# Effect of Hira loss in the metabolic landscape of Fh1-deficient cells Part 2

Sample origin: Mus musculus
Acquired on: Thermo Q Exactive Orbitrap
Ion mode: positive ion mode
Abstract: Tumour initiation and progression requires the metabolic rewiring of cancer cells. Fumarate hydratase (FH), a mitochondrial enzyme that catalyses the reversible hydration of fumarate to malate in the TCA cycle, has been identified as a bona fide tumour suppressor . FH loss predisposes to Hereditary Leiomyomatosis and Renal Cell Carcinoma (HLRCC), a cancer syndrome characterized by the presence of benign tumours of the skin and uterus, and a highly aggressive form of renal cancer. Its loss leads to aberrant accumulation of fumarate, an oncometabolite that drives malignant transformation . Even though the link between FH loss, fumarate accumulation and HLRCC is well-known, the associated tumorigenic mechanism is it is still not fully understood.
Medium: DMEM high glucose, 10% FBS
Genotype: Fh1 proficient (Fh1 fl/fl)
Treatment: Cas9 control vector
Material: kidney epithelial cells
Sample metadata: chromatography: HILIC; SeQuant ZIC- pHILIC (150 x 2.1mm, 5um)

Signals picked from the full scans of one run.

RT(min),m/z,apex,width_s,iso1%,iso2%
1.23,772.583,8.6e6,15,47,-
1.23,770.604,8.5e6,16,52,-
1.23,796.619,6.5e6,16,50,-
1.23,832.585,6.0e6,12,56,-
1.23,718.538,5.9e6,16,-,-
1.23,814.629,4.6e6,16,44,15
1.23,754.537,4.6e6,16,46,-
1.23,742.574,4.5e6,16,55,-
1.23,820.617,3.9e6,14,47,-
1.23,774.598,3.6e6,14,41,-
1.23,84.285,3.3e6,15,-,-
1.23,84.509,3.0e6,14,-,-
1.23,818.603,3.0e6,14,65,-
1.23,766.534,2.6e6,12,45,-
1.23,770.567,2.4e6,15,66,-
1.23,798.596,2.2e6,12,43,-
1.23,697.453,2.1e6,12,106,-
1.23,752.557,2.1e6,14,48,-
1.23,84.283,2.0e6,12,-,-
1.23,87.399,1.9e6,16,-,-
1.23,785.508,1.9e6,12,61,-
1.23,790.573,1.9e6,11,58,-
1.23,722.505,1.8e6,14,42,-
1.23,675.439,1.8e6,12,79,-
1.23,740.558,1.7e6,17,44,-
1.23,84.508,1.6e6,14,-,-
1.25,732.553,1.3e8,15,43,13
1.25,730.538,4.7e7,16,46,-
1.25,704.522,2.6e7,16,44,-
1.25,718.574,1.9e7,16,45,13
1.25,746.604,1.6e7,16,50,12
1.25,744.589,1.5e7,16,47,-
1.25,746.568,1.0e7,16,46,16
1.25,744.553,7.1e6,16,44,-
1.25,716.558,6.3e6,16,48,-
1.25,772.620,5.5e6,16,51,19
1.25,728.522,4.8e6,15,40,-
1.25,81.394,3.5e6,15,-,-
1.25,190.050,2.6e6,15,-,-
1.25,678.477,2.2e6,12,35,54
1.25,804.554,2.1e6,16,52,-
1.25,81.393,2.0e6,14,-,-
1.25,692.557,1.6e6,15,-,-
1.27,706.537,1.2e7,16,43,11
1.27,279.159,4.4e6,19,-,-
1.27,702.507,3.9e6,15,39,-
1.27,546.400,3.4e6,14,25,-
1.27,690.543,3.2e6,16,59,-
1.27,590.426,2.6e6,14,46,-
1.27,634.452,2.4e6,14,36,-
1.27,631.413,1.7e6,11,64,-
1.30,767.577,3.1e6,14,-,-
1.30,502.374,2.7e6,15,30,-
1.30,458.347,2.7e6,14,34,-
1.30,650.395,2.2e6,16,69,-
1.30,694.421,2.0e6,10,64,-
1.32,703.574,1.3e7,16,41,11
1.32,701.558,6.2e6,16,33,-
1.32,678.506,3.2e6,17,44,10
1.32,719.541,2.9e6,15,-,-
1.32,672.409,2.3e6,12,67,-
1.32,675.543,1.8e6,17,43,-
1.34,408.368,5.7e6,16,27,-
1.34,391.341,3.3e6,16,22,-
1.34,606.370,3.1e6,17,54,-
1.34,628.382,2.8e6,15,62,-
1.34,584.356,2.3e6,19,-,-
1.34,414.321,2.2e6,14,25,-
1.34,562.344,2.1e6,19,58,-
1.36,311.185,3.6e6,9,24,-
1.36,434.384,3.1e6,19,32,-
1.36,540.330,2.2e6,18,45,-
1.38,328.212,2.5e6,9,-,-
1.40,414.285,9.2e7,15,25,4
1.40,341.196,3.2e7,15,20,3
1.40,397.258,3.2e7,14,22,4
1.40,285.133,1.1e7,14,19,-
1.40,323.185,3.2e6,15,18,-
1.40,259.169,1.8e6,15,-,-
1.40,255.159,1.7e6,7,-,-
1.40,219.173,1.6e6,16,-,-
1.42,267.123,8.9e6,15,15,-
1.42,235.154,4.1e6,9,-,-
1.42,101.060,3.0e6,9,-,-
1.42,692.406,2.5e6,14,38,-
1.42,395.243,1.8e6,14,33,-
1.44,163.075,5.7e6,9,10,-
1.44,239.128,4.5e6,9,12,-
1.44,604.354,4.0e6,11,30,-
1.44,376.175,2.6e6,11,26,-
1.44,224.186,1.9e6,8,-,-
1.44,431.095,1.8e6,13,-,-
1.44,183.078,1.6e6,7,-,-
1.46,251.185,2.3e7,8,11,-
1.46,496.340,1.1e7,13,30,5
1.46,522.355,7.2e6,15,32,-
1.46,207.159,6.4e6,10,11,7
1.46,524.372,5.0e6,15,33,8
1.46,560.328,4.2e6,10,32,-
1.46,648.380,3.5e6,13,32,-
1.46,358.222,3.2e6,14,23,-
1.46,192.138,2.8e6,9,-,-
1.48,516.302,3.8e6,9,26,-
1.48,494.324,3.7e6,11,30,-
1.48,432.280,2.4e6,9,18,-
1.48,476.307,1.8e6,10,23,-
1.50,472.275,3.4e6,8,21,-
1.50,388.254,3.0e6,8,21,-
1.50,244.191,2.6e6,5,-,-
1.50,226.180,2.3e6,5,-,-
1.50,191.128,2.3e6,6,-,-
1.52,193.143,1.7e7,6,9,-
1.52,344.228,5.8e6,6,14,-
1.52,210.170,3.7e6,5,-,-
1.52,428.249,2.3e6,6,-,-
1.52,179.128,2.1e6,6,-,-
1.52,343.295,1.8e6,8,-,-
1.52,117.091,1.7e6,8,-,-
1.55,300.201,1.0e7,5,11,-
1.55,171.113,1.0e7,13,-,-
1.55,190.089,9.2e6,5,7,-
1.55,283.175,3.5e6,5,-,-
1.55,165.112,1.9e6,5,-,-
1.55,209.138,1.6e6,6,-,-
1.57,176.074,2.9e7,4,7,4
1.57,162.058,2.2e7,6,6,4
1.57,195.123,1.1e7,6,7,-
1.57,239.149,7.7e6,5,-,-
1.57,239.139,4.5e6,8,14,-
1.57,256.175,3.1e6,5,-,-
1.57,229.154,1.8e6,5,-,-
1.59,144.065,4.3e6,8,-,-
1.61,185.097,1.3e7,8,11,-
1.61,110.065,8.9e6,8,7,-
1.61,246.170,2.9e6,8,13,-
1.61,123.096,2.1e6,8,9,-
1.63,171.113,1.8e7,15,9,-
1.63,190.107,5.4e6,21,-,-
1.63,160.043,1.7e6,9,-,-
1.65,369.351,2.7e6,16,30,-
1.65,151.096,2.3e6,15,6,-
1.65,114.091,2.3e6,8,-,-
1.67,273.091,4.0e6,19,26,-
1.67,300.289,2.2e6,30,22,-
1.69,220.118,3.8e7,11,10,1
1.69,232.154,1.9e7,11,12,1
1.69,146.027,1.2e7,10,6,4
1.69,242.100,2.2e6,11,12,-
1.73,298.097,1.0e7,11,11,5
1.73,114.091,2.5e6,14,7,-
1.75,134.081,4.6e6,9,5,-
1.75,198.087,2.8e6,10,10,3
1.78,212.095,1.0e8,29,7,4
1.78,194.084,6.9e6,28,7,4
1.78,104.071,6.4e6,31,5,-
1.78,83.060,1.8e6,9,-,-
1.80,102.128,1.6e6,5,-,-
1.86,234.077,4.9e6,35,7,5
1.86,146.165,2.8e6,24,8,-
1.88,218.138,5.3e6,10,10,-
2.01,170.081,2.8e6,6,-,-
2.03,134.081,2.3e6,13,-,-
2.09,170.081,5.5e6,5,-,-
2.15,123.055,8.4e6,30,8,1
2.19,170.081,7.4e6,6,-,-
2.61,124.087,2.7e7,9,7,1
2.63,134.081,8.1e6,6,5,-
2.63,496.340,3.7e6,6,25,-
2.65,298.097,8.9e7,4,11,4
2.65,123.055,6.9e7,4,7,-
2.65,162.058,2.6e7,5,6,-
2.65,239.139,1.3e7,7,13,-
2.65,118.086,1.2e7,4,5,-
2.65,326.378,1.2e7,5,27,2
2.65,176.074,1.0e7,5,7,4
2.65,355.063,8.0e6,4,20,-
2.65,144.066,7.5e6,5,-,-
2.65,229.155,5.7e6,4,-,-
2.65,148.043,5.2e6,4,-,-
2.65,228.123,3.6e6,4,-,-
2.65,136.062,3.5e6,6,-,-
2.65,83.060,3.5e6,88,6,-
2.65,189.123,3.0e6,4,-,-
2.65,202.180,2.1e6,5,-,-
2.65,167.093,1.9e6,4,-,-
2.67,146.027,3.8e7,5,5,5
2.67,185.097,1.4e7,5,-,-
2.67,406.202,1.4e7,10,26,4
2.67,110.065,9.5e6,5,7,-
2.67,246.170,8.3e6,5,13,-
2.67,332.331,3.8e6,6,-,-
2.67,160.043,3.6e6,5,-,-
2.67,176.038,2.9e6,5,-,-
2.67,100.022,1.8e6,5,-,-
2.70,271.074,1.8e6,5,-,-
2.72,170.081,3.0e8,6,9,1
2.72,152.071,2.5e7,5,8,-
2.72,150.112,4.3e6,8,6,-
2.72,134.060,3.8e6,6,8,-
2.76,304.300,4.3e6,23,23,3
